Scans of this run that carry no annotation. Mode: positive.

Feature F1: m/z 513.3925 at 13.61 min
<peaks>
477.3813 1000
339.2400 476
478.3846 301
353.2563 239
340.2426 202
272.1985 180
220.2037 156
258.1811 133
354.2614 123
136.1125 121
207.1965 120
97.0857 107
449.3519 100
208.2043 94
450.3578 87
357.2517 86
351.2426 80
239.1160 78
337.2397 70
355.2710 70
479.4109 68
379.2760 66
206.1884 62
122.0961 59
221.2070 59
371.2610 57
224.1963 56
358.2554 55
270.1731 52
479.3938 49
147.0672 48
326.2345 47
121.0781 46
150.0964 46
415.2876 46
449.4065 45
</peaks>

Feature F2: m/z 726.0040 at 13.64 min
<peaks>
685.4417 1000
175.1310 791
117.0889 605
233.1703 411
686.4393 408
353.2592 388
291.2177 211
607.3753 203
186.1206 180
255.1538 169
722.4640 145
707.7252 136
356.1358 124
118.0956 123
438.2963 120
673.4449 115
99.0802 113
234.1785 113
703.7799 113
117.0534 112
552.3134 108
612.4095 108
215.1637 107
157.0979 102
157.1202 102
505.3332 102
358.1535 100
542.3353 99
</peaks>

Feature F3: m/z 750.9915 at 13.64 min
<peaks>
219.1562 1000
563.3703 788
179.1169 784
221.1356 771
749.0177 762
161.1125 728
102.0713 623
589.4189 597
749.2650 558
217.1202 541
157.0981 532
603.3976 528
748.5288 528
685.2088 515
621.4158 511
749.4623 511
749.1532 506
748.5862 498
215.1407 468
517.5221 468
747.5618 463
525.3815 455
299.1445 450
317.1920 446
117.0797 442
409.2775 429
441.1327 429
706.7473 429
409.7606 424
175.1185 411
466.2951 411
295.2228 407
97.0886 403
478.8224 403
583.8984 403
</peaks>

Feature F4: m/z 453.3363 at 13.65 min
<peaks>
339.2412 1000
435.3358 663
136.1097 328
340.2430 262
436.3422 197
353.2567 177
246.1838 162
207.1948 83
97.0873 73
164.1405 67
206.1857 62
354.2644 56
247.1901 55
210.2219 54
407.3360 45
136.0756 45
311.2468 44
341.2426 43
137.1127 41
252.1212 40
110.0936 37
240.1273 35
162.0830 35
178.1569 35
437.3480 34
238.1045 31
</peaks>

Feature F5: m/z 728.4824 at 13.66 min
<peaks>
117.0897 1000
685.4396 976
233.1710 692
686.4354 582
175.1333 568
215.1445 404
487.3174 383
291.2140 333
725.3588 307
726.4799 244
186.1220 242
244.1645 242
726.3735 236
255.1499 230
679.4434 227
157.1255 226
389.2563 209
687.4423 195
505.3413 168
725.2370 165
273.1820 163
493.9435 161
700.4908 146
331.2118 140
555.3850 137
708.1752 129
671.4686 126
678.4283 125
</peaks>

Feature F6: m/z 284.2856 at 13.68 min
<peaks>
225.1585 1000
102.0887 664
200.1984 507
168.0984 409
226.1381 266
144.1347 202
186.2057 190
241.1505 176
138.1212 169
207.1050 166
111.0754 162
188.9465 151
201.1290 149
247.2428 141
183.0932 138
98.0584 135
193.1332 131
215.0817 131
116.1022 130
165.1401 128
135.1122 126
156.1384 126
173.1807 123
123.0915 120
265.2489 118
158.1550 110
</peaks>

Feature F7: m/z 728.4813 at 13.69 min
<peaks>
175.1323 1000
233.1734 975
117.0902 739
244.1663 635
685.4365 600
686.4446 528
725.3436 457
186.1233 428
448.2910 414
291.2103 383
679.4462 377
687.4352 308
353.2553 288
689.4081 283
725.8351 277
487.3210 269
726.5267 263
356.1366 261
389.2521 259
157.0999 257
661.4305 257
685.2471 255
177.1022 242
429.3332 242
118.0991 238
210.1110 217
311.1968 209
192.1259 207
133.0824 205
</peaks>

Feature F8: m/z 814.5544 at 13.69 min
<peaks>
810.6196 1000
214.1515 922
177.1051 786
811.6013 708
185.1296 664
233.1677 661
173.1499 600
380.2452 557
272.1975 525
235.1535 490
683.4726 429
812.5096 418
812.6219 418
245.7328 377
752.3347 371
729.4829 362
779.3299 357
158.0941 339
387.2802 336
811.5132 333
686.4345 328
369.2641 325
216.1265 322
208.1176 316
482.8927 316
295.2302 310
118.0941 302
260.1497 302
798.5285 302
187.1288 299
271.6965 299
396.9227 299
679.4401 293
786.0150 287
408.2564 281
545.3658 281
</peaks>

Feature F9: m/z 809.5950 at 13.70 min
<peaks>
770.0021 1000
358.1653 899
233.1727 874
728.5203 866
325.2436 840
426.3239 840
111.1129 832
265.2657 824
807.1881 799
173.0898 773
431.8839 740
591.4019 731
238.1681 723
728.9908 714
545.3636 706
387.2696 698
326.2081 689
713.4477 681
232.1702 664
493.3385 655
777.2905 647
217.1228 639
359.1482 639
231.2107 630
145.0817 613
263.0655 613
347.2794 613
783.5560 613
221.2080 597
621.4169 597
714.4683 597
115.1123 588
719.4965 588
789.9821 588
541.3279 580
601.4307 580
</peaks>

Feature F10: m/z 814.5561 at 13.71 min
<peaks>
811.6147 1000
810.6164 734
812.6252 621
214.1570 613
175.1312 550
115.1082 500
173.1509 487
233.1723 430
255.1520 422
420.3163 400
193.1153 382
177.1087 379
231.1913 374
291.2012 367
811.4903 332
158.0884 314
794.8546 299
100.0820 292
809.1780 284
812.0911 284
158.1212 276
249.1791 274
241.0999 269
248.1673 266
803.1030 264
313.2000 261
154.1049 259
547.3572 254
811.5359 254
185.1357 251
244.1463 246
812.5485 236
331.2526 231
333.1800 231
466.3039 231
99.0858 224
</peaks>

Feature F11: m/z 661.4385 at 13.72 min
<peaks>
659.4409 1000
157.1199 731
659.7606 410
255.1509 185
659.3745 180
658.4560 172
607.3882 170
101.0715 162
658.5002 156
621.4893 153
602.4305 136
118.1199 134
138.9049 131
233.1703 129
425.3080 121
473.3167 121
614.4133 119
148.0898 117
183.1950 117
185.1326 117
257.1151 113
339.2397 113
469.3100 112
522.3221 112
496.3240 111
265.1030 104
498.3794 102
346.1844 101
482.3955 101
496.2582 101
506.3759 101
505.3842 98
</peaks>

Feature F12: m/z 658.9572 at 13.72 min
<peaks>
157.1197 1000
655.4301 588
233.1749 554
115.0718 515
175.1250 461
656.4723 385
620.4745 375
444.2872 351
619.5015 341
357.1523 338
331.7101 314
229.1390 306
280.1725 301
429.2909 289
469.3150 287
191.1181 250
584.3751 250
322.2355 240
172.1092 235
456.2870 235
657.3821 233
439.2645 228
173.1491 226
276.1847 226
615.4128 221
602.4240 218
657.2838 218
215.1286 216
215.1676 216
588.4968 211
273.1978 203
</peaks>

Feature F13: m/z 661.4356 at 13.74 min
<peaks>
157.1201 1000
659.4321 975
659.7513 812
353.2594 339
640.0804 273
607.3846 268
215.1600 266
447.2584 247
659.5688 247
625.4256 225
127.1491 214
658.5287 214
578.4858 212
371.2460 208
354.2330 203
487.3347 201
622.4902 201
291.0674 186
563.3747 186
429.2678 184
506.3536 177
507.3339 177
615.7458 173
645.7559 172
481.2130 170
254.1437 168
587.3682 168
</peaks>

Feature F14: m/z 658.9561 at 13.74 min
<peaks>
157.1205 1000
619.4878 592
175.1285 354
620.4899 332
321.2375 278
655.4673 230
293.2037 214
233.1737 212
206.1450 197
371.2414 191
657.4461 189
640.4506 188
429.2886 180
601.3833 180
545.3620 170
115.0745 165
313.2713 163
488.3197 162
655.3657 155
231.1569 154
264.1893 152
593.2795 149
640.9062 149
526.3325 147
165.1798 146
279.1962 146
372.2497 146
533.3209 144
197.0856 141
511.8201 139
307.1552 136
</peaks>

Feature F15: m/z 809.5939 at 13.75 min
<peaks>
173.1513 1000
233.1740 840
185.1358 687
805.5717 616
157.1277 612
215.1464 507
408.7506 439
447.2921 408
255.1555 401
806.5503 394
231.1295 384
785.9832 381
191.1294 374
301.2106 371
728.5005 371
133.0845 364
429.2977 360
525.3474 357
231.1944 350
322.2015 337
195.1229 320
739.5349 320
765.0016 320
428.0760 316
736.5822 313
186.1077 310
554.3462 310
349.9029 292
615.3482 292
309.2306 289
323.2769 289
115.0717 286
483.3586 286
297.0856 282
173.0783 279
423.2582 279
</peaks>

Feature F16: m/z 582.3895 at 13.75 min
<peaks>
339.2377 1000
354.2580 520
353.2547 488
118.1222 289
580.3571 250
219.1733 192
190.1239 180
311.2154 170
580.4480 167
464.3664 163
523.3419 163
214.1449 162
312.2558 162
327.2339 158
562.4507 158
172.0266 150
349.1674 145
559.3890 141
225.0687 139
225.1759 136
518.3364 134
279.2215 131
124.1105 129
291.0846 129
343.2327 129
430.0347 128
523.2445 128
233.1227 126
516.4032 124
215.0466 121
425.2669 121
383.2071 119
243.2086 117
325.2211 117
562.3820 117
</peaks>

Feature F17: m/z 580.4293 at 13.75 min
<peaks>
389.2433 1000
353.2477 922
339.2400 804
578.3149 422
578.3715 396
350.2276 389
117.0842 385
511.2875 374
136.1052 341
507.3501 341
478.9498 333
559.3763 330
190.1232 326
447.2971 319
325.2079 315
225.1760 311
386.2672 307
210.2196 304
325.2699 304
140.0683 285
577.3450 285
505.3287 281
467.2922 278
135.9654 270
265.1541 267
436.2101 267
537.4214 267
577.4797 267
406.2600 263
545.3984 263
223.0550 259
</peaks>

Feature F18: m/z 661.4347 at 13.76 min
<peaks>
157.1188 1000
659.7538 878
659.4401 866
215.1621 465
255.1509 465
640.4151 431
620.4855 420
429.2824 400
621.4996 295
643.4333 285
99.0764 271
313.1939 247
658.7195 242
585.3931 225
370.2445 224
372.2500 224
233.1709 218
644.7466 207
439.2082 198
607.3963 198
164.1042 196
640.1009 196
170.9781 187
177.1077 187
299.2099 187
158.1242 182
430.2891 182
613.4864 182
625.4336 182
545.3715 180
639.7338 180
</peaks>

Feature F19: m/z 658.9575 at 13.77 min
<peaks>
157.1207 1000
215.1612 896
620.4888 683
619.4843 535
115.0788 378
371.2396 348
411.2719 309
158.1205 270
233.1662 247
429.2809 240
655.4402 213
255.1619 196
273.2023 192
563.3853 175
505.3478 171
117.0924 162
469.2971 147
216.1613 135
639.0680 135
339.2477 133
467.2953 133
354.2496 132
321.2390 127
353.2194 126
235.1696 124
372.2282 121
655.9708 121
583.8811 120
631.6205 120
</peaks>

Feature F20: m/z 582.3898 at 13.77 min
<peaks>
353.2553 1000
354.2585 720
339.2411 700
372.2501 423
580.5057 397
181.1212 362
340.2466 362
173.0982 332
231.1908 329
267.1199 320
579.5024 303
255.1479 291
563.4078 282
123.0770 268
175.1485 268
369.2937 265
325.2112 256
469.2007 250
487.3197 250
298.2490 244
513.4357 244
194.1134 241
546.4058 238
398.2498 235
296.1579 229
527.2722 226
115.1114 224
579.6706 221
</peaks>

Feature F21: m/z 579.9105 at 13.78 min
<peaks>
173.1548 1000
577.4709 761
339.2376 721
353.2610 541
174.1524 492
159.1332 384
371.2394 380
99.0741 374
357.2489 361
179.1388 354
340.2377 338
255.1507 318
535.2038 272
181.0375 269
562.4298 269
231.1879 266
341.2081 266
291.1932 259
354.2566 259
504.3697 259
115.1093 256
451.7857 256
367.2657 249
578.3782 243
234.2167 239
</peaks>

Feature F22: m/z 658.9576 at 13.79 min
<peaks>
157.1193 1000
215.1582 549
619.4956 400
429.2830 330
620.4916 313
655.4341 307
115.0736 266
371.2443 229
117.0860 214
656.4575 212
235.1599 209
621.4922 203
206.1399 201
177.1190 200
273.2050 190
545.3716 160
353.2174 152
655.7521 150
99.0822 146
600.4105 146
331.2043 138
411.2793 133
354.2302 130
321.2326 122
525.3544 121
323.2126 120
623.4229 119
505.3361 117
</peaks>

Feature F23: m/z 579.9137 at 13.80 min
<peaks>
339.2433 1000
173.1499 874
325.2256 813
577.4811 642
463.3606 636
353.2581 629
102.1256 575
525.3761 389
118.0926 355
505.3331 316
367.2794 304
545.3461 301
217.1165 292
115.1085 280
226.0947 271
231.2001 265
131.0350 262
195.0937 262
368.2864 259
482.3799 259
487.3160 241
277.2214 232
464.3526 232
274.2272 229
370.9430 229
220.1669 223
577.3556 223
182.1881 214
233.1752 211
</peaks>

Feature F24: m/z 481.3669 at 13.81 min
<peaks>
339.2422 1000
463.3663 768
464.3678 467
207.1978 308
353.2639 304
136.1095 274
340.2437 240
206.1883 205
110.0966 162
326.2232 151
193.1845 131
137.1160 127
192.1728 127
325.2272 104
265.1348 99
350.2321 97
246.1821 94
341.2570 93
435.3779 83
354.2557 81
234.1883 80
208.2071 76
239.1203 72
367.2719 71
251.1153 69
299.0552 69
164.1447 66
247.1868 66
150.1225 66
256.1772 64
97.0910 62
164.1034 62
388.2496 62
225.1286 56
162.0859 55
238.1060 54
</peaks>

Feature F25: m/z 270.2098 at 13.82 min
<peaks>
225.1569 1000
168.1011 396
226.1410 268
207.1451 253
167.1159 154
140.1066 149
226.1651 135
230.1336 91
126.0901 70
150.0898 67
141.0939 52
227.1373 51
179.1142 46
169.0854 36
145.0800 36
255.1460 34
151.0685 32
109.0722 32
</peaks>

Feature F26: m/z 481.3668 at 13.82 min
<peaks>
339.2400 1000
463.3666 764
340.2437 348
353.2602 319
464.3741 311
136.1088 196
246.1855 167
354.2563 137
341.2491 133
207.1970 111
247.1925 94
208.1983 87
97.0888 86
150.1255 83
337.2639 78
325.2325 65
150.0926 64
123.1018 56
351.2379 56
336.2120 54
350.2195 53
110.0584 51
323.2461 50
134.0963 47
192.1657 46
234.1885 43
307.1725 43
260.2005 43
183.1047 42
108.0820 41
364.2493 41
198.0857 41
102.1230 39
232.1682 39
124.1133 38
214.0706 36
</peaks>

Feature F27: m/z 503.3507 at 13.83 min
<peaks>
501.3842 1000
486.3458 615
485.3531 477
463.3629 449
484.5064 398
224.1337 370
429.2690 370
464.3649 343
111.0777 338
501.2936 338
272.8553 329
399.0831 329
189.0552 324
297.2813 315
</peaks>

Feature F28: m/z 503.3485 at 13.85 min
<peaks>
217.1149 1000
216.1426 759
211.0576 710
501.2770 674
489.2734 617
251.1163 610
277.1470 610
297.1953 582
292.9646 575
485.3677 575
501.3204 575
160.1073 553
164.1430 553
443.3047 553
361.2355 532
388.3365 525
484.4461 525
445.3137 490
221.1317 482
</peaks>

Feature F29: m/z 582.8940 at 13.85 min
<peaks>
353.2598 1000
339.2401 533
102.1239 449
340.2433 291
325.2201 285
447.2809 285
354.2624 262
463.3557 261
464.3861 201
482.3730 172
215.0816 163
101.0648 160
481.3827 160
505.3706 143
179.0986 138
249.2095 132
564.4248 132
103.1292 126
117.0874 120
485.3030 120
233.0660 119
522.5217 113
243.2070 110
315.1590 110
522.2642 107
460.2961 103
210.1843 102
221.2194 102
503.4454 102
</peaks>

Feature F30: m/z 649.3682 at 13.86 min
<peaks>
613.4047 1000
614.4111 602
647.4387 192
186.1274 189
646.4208 139
646.4652 120
102.0641 110
175.1288 104
643.4372 91
275.1977 89
353.2520 85
467.3248 83
175.0428 77
340.2515 77
177.1767 77
169.0922 74
192.9814 66
117.0871 65
144.0725 64
647.5194 63
647.3760 62
260.2000 61
526.1674 61
95.0752 60
299.2730 60
135.1120 58
282.1452 58
605.0926 58
235.2527 54
387.2339 54
523.2164 53
363.2016 51
282.2220 51
429.2944 51
332.2211 50
357.2109 50
</peaks>

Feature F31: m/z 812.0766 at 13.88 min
<peaks>
173.1501 1000
214.1557 831
272.1992 604
231.1973 587
371.2393 546
117.0888 461
175.1310 408
115.1131 396
313.1994 377
812.0790 344
809.5186 327
174.1555 320
808.5757 317
333.1885 313
809.5587 308
233.1720 289
809.2836 282
601.4312 277
583.9091 272
270.7327 267
133.0800 265
487.3256 262
703.2811 262
185.1391 253
563.3800 250
809.6172 248
711.4472 243
435.9482 241
160.1454 236
352.2174 229
748.5399 229
810.1222 229
457.3184 224
613.4791 224
245.1502 217
159.1337 215
</peaks>

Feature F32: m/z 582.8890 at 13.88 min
<peaks>
463.3687 1000
353.2554 983
102.1253 973
339.2444 796
354.2588 341
101.0682 207
581.0377 199
101.0350 195
556.0791 195
581.3610 188
355.2647 182
546.3128 178
102.0631 169
464.3723 164
359.0812 163
319.2245 161
494.3682 147
181.0829 146
288.1962 144
212.1036 140
214.1566 139
288.1654 139
546.8727 139
580.3317 135
359.1628 132
581.2921 132
231.1230 130
174.1189 123
380.2239 123
361.2823 122
427.3022 122
503.3654 118
325.2428 115
336.1970 115
545.4241 115
</peaks>

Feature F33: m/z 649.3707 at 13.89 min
<peaks>
613.4098 1000
647.4378 406
614.4178 251
646.4372 250
647.3962 227
261.2259 180
325.2302 172
126.1012 165
573.4793 159
166.1123 155
461.3609 155
185.0817 147
429.2431 146
357.1999 145
375.2592 145
333.2862 141
210.1177 139
588.4210 137
157.1176 135
246.1329 135
612.9190 134
615.4443 130
240.1858 128
313.1895 127
221.1308 126
628.4100 116
181.0782 115
337.1825 115
380.9671 115
232.1923 111
137.0964 110
171.1502 110
355.1923 107
112.0759 105
319.2159 105
322.2010 103
</peaks>

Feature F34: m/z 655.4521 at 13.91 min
<peaks>
619.4892 1000
321.2379 292
655.4586 236
620.5027 195
617.5007 115
653.3674 99
216.1366 94
653.5175 86
212.1534 84
621.4947 74
353.2688 71
123.0386 70
319.2115 70
260.1595 69
616.3651 69
322.2354 68
365.2041 68
425.3299 66
339.2371 64
350.1588 62
333.1580 60
495.2014 58
409.2658 58
601.4824 56
273.1947 52
463.3684 52
477.3800 51
194.1219 49
145.0964 49
397.2197 49
321.1915 48
245.2193 47
534.3550 47
210.1173 47
263.0808 47
652.4130 47
</peaks>

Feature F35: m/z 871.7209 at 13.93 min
<peaks>
867.5789 1000
868.0845 980
615.4970 833
321.2267 623
869.6810 597
339.2499 536
616.4943 453
246.2278 403
163.1500 390
191.1264 383
801.5656 380
869.1125 380
551.4910 340
337.2339 327
493.2889 327
823.5801 327
869.5482 327
758.7175 323
853.5500 320
291.2044 307
596.4602 307
313.2057 293
520.3266 293
538.3441 293
554.4401 287
319.2199 280
578.5060 280
132.0975 267
741.7849 267
518.2614 263
206.1630 260
777.9919 257
524.3271 253
805.5052 253
594.3447 247
244.1609 243
</peaks>

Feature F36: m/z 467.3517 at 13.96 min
<peaks>
449.3513 1000
325.2273 643
339.2408 489
136.1103 342
450.3532 326
326.2329 181
353.2560 157
150.1307 144
232.1678 143
137.1137 132
242.1586 115
311.2090 109
193.1820 104
340.2496 99
207.1967 75
246.1846 75
206.1938 74
354.2776 70
111.0965 64
97.0889 63
341.2444 60
150.0831 59
176.1069 58
240.1191 57
251.1713 52
337.2462 52
218.1597 51
194.1796 50
367.2744 48
136.0684 46
192.1783 45
210.1165 45
312.2180 44
125.1213 42
256.1638 42
259.1304 42
</peaks>

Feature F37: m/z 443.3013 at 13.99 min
<peaks>
441.3183 1000
270.1386 852
126.0941 745
441.3457 671
112.0762 658
425.2742 624
236.0423 604
284.1442 597
374.2300 564
385.2669 564
313.2064 537
313.1825 476
271.1483 449
377.1808 449
</peaks>

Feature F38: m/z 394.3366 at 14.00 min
<peaks>
179.0898 1000
349.2092 866
374.2274 866
375.2054 866
392.2415 849
361.2746 841
323.2874 807
348.2276 782
204.1317 672
201.1074 656
134.0968 647
193.0956 647
323.1965 639
318.1922 622
334.1833 622
323.2592 614
322.2490 605
210.1036 572
</peaks>

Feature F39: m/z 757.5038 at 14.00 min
<peaks>
117.0918 1000
755.8286 889
743.4967 878
692.5118 828
190.1181 817
745.4874 739
679.4637 722
712.1343 717
755.5295 706
755.0116 694
423.2454 672
738.4772 672
388.9489 650
753.5063 639
230.1422 628
718.4744 611
255.1900 600
132.0888 589
712.4782 589
432.2567 583
215.1359 567
177.1062 561
630.3987 561
755.9743 555
737.7421 550
755.3375 539
583.4310 533
699.0389 528
719.4436 522
324.2050 517
409.2577 517
149.1299 511
322.2056 506
515.2852 506
438.1809 500
451.3169 500
</peaks>

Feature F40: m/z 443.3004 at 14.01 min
<peaks>
425.3049 1000
373.3433 634
248.0977 525
136.0593 514
441.3088 475
149.0963 465
252.2209 465
175.0578 459
396.1612 454
229.0465 448
401.2818 426
329.2428 421
273.1649 415
151.0708 404
199.0020 404
428.3608 383
312.1748 377
</peaks>

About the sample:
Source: Pseudoalteromonas sp. with Aspergillus fumigatus
MS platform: maXis
Strain: CO133X
Extract: ethyl acetate
Treatment: co-culture with Aspergillus fumigatus
Medium: M1 agar
Dataset: Pseudoalteromonas sp. genome mining.
